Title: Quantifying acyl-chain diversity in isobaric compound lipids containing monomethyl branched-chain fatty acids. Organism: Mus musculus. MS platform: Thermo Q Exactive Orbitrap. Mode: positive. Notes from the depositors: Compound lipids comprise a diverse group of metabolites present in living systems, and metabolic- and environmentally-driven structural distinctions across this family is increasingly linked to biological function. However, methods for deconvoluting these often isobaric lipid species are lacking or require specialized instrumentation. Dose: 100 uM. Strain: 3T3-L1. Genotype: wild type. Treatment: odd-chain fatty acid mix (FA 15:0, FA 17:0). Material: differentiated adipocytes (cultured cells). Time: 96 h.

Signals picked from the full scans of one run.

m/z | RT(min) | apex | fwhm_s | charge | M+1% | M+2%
827.7096 | 17.43 | 3.4e5 | 2 | 1 | 72 | -
796.7376 | 17.43 | 3.3e5 | 2 | 1 | 53 | -
808.7385 | 17.43 | 3.0e5 | 2 | 1 | 57 | -
853.7251 | 17.43 | 2.9e5 | 2 | 1 | 62 | -
855.7404 | 17.43 | 2.8e5 | 2 | 1 | 50 | -
850.2509 | 17.46 | 1.6e6 | 6 | 1 | 79 | 71
877.2618 | 17.46 | 3.0e5 | 5 | 1 | 55 | 38
326.3413 | 17.47 | 4.5e5 | 6 | 1 | 23 | -
433.3310 | 17.47 | 4.0e5 | 88 | - | - | -
780.5383 | 17.48 | 4.0e5 | 6 | 1 | 48 | 13
752.5217 | 17.51 | 4.1e5 | 6 | - | - | -
822.7538 | 17.53 | 6.0e5 | 1 | - | - | -
820.7383 | 17.53 | 5.4e5 | 1 | 1 | 60 | -
848.7695 | 17.53 | 5.1e5 | 1 | - | - | -
824.7681 | 17.53 | 2.9e5 | 1 | 1 | 54 | -
662.6804 | 17.54 | 2.9e5 | 6 | 1 | 50 | 14
687.5432 | 17.62 | 4.0e5 | 7 | - | - | -
690.5064 | 17.62 | 3.9e5 | 10 | - | - | -
778.5379 | 17.64 | 2.0e6 | 6 | 1 | 49 | -
800.5199 | 17.64 | 3.6e5 | 6 | 1 | 54 | -
822.7536 | 17.67 | 4.8e5 | 2 | 1 | 52 | -
848.7697 | 17.67 | 4.7e5 | 2 | - | - | -
728.5221 | 17.67 | 4.6e5 | 7 | 1 | 45 | -
820.7383 | 17.67 | 4.3e5 | 2 | - | - | -
716.5222 | 17.73 | 1.5e6 | 7 | 1 | 46 | 10
822.7536 | 17.77 | 6.4e5 | 3 | 1 | 50 | -
848.7697 | 17.77 | 6.0e5 | 3 | 1 | 56 | -
850.7852 | 17.77 | 5.7e5 | 3 | - | - | -
820.7382 | 17.77 | 5.2e5 | 3 | 1 | 58 | -
780.5392 | 17.77 | 4.9e5 | 7 | 1 | 52 | -
876.8014 | 17.77 | 3.0e5 | 3 | - | - | -
824.7677 | 17.77 | 3.0e5 | 3 | 1 | 69 | -
534.4514 | 17.81 | 4.2e5 | 45 | 1 | 39 | -
717.5541 | 17.82 | 6.9e5 | 6 | 1 | 44 | 11
822.7540 | 17.84 | 8.1e5 | 2 | 1 | 46 | -
820.7387 | 17.84 | 6.6e5 | 2 | 1 | 50 | -
850.7853 | 17.84 | 6.2e5 | 2 | 1 | 56 | -
848.7699 | 17.84 | 6.2e5 | 2 | 1 | 58 | -
824.7676 | 17.84 | 3.9e5 | 2 | 1 | 52 | -
444.4043 | 17.84 | 3.4e5 | 6 | 1 | 29 | -
